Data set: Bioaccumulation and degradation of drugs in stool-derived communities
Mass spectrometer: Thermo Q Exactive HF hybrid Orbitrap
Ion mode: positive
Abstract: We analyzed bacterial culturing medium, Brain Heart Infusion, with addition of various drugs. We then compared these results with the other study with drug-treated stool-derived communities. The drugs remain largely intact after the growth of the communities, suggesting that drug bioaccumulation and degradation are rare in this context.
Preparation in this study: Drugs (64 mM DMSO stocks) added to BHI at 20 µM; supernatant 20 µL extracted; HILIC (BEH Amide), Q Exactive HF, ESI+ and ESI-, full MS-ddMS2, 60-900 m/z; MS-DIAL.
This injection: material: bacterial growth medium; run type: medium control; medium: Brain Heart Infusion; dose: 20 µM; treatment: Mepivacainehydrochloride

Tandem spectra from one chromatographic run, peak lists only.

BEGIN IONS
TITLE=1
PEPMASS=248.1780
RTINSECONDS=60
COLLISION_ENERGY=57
70.0656 19
71.0690 6
98.0968 100
99.1001 60
END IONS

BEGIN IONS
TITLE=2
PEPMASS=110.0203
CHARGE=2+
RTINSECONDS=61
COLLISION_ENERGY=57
51.6496 10
63.6499 12
72.8641 12
72.9376 16
82.0657 16
87.0044 100
96.0097 29
107.9977 12
113.9641 27
129.5884 13
131.9744 24
END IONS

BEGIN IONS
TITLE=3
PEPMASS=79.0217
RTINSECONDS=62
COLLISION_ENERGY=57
61.0112 22
62.0191 6
62.9905 4
63.9983 100
79.0217 92
END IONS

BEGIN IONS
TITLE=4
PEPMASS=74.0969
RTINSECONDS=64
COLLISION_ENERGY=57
56.0501 2
57.0705 2
74.0970 100
END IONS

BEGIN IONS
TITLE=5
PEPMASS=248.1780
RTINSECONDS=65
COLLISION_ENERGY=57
70.0657 24
71.0690 8
98.0968 100
99.1001 63
END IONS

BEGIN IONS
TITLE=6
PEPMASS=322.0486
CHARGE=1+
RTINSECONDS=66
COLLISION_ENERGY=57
68.0501 5
72.9377 24
90.9481 10
99.9482 4
107.0605 4
128.9635 8
146.9739 4
155.9744 13
163.0870 10
167.9744 4
173.9850 19
191.0815 15
225.0322 4
235.0165 12
253.0273 14
281.0220 100
299.0323 29
322.0485 3
END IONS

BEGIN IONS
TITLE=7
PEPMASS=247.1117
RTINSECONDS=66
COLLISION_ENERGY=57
70.0657 13
98.0968 100
END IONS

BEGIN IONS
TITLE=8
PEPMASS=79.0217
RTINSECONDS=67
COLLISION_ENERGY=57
61.0112 24
62.0191 8
62.9905 4
63.9983 100
79.0217 98
END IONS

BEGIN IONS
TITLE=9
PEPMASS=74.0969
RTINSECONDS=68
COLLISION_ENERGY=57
56.0501 2
57.0339 1
57.0705 1
74.0969 100
END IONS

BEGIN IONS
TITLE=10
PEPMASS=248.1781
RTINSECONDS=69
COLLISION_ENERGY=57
70.0657 17
71.0690 6
98.0968 100
99.1001 62
END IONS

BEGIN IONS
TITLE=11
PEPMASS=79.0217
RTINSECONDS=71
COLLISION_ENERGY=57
61.0112 22
62.0190 7
62.9905 4
63.9983 100
79.0217 92
END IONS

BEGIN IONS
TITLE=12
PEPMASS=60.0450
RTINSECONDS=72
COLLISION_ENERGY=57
60.0450 100
60.0814 4
END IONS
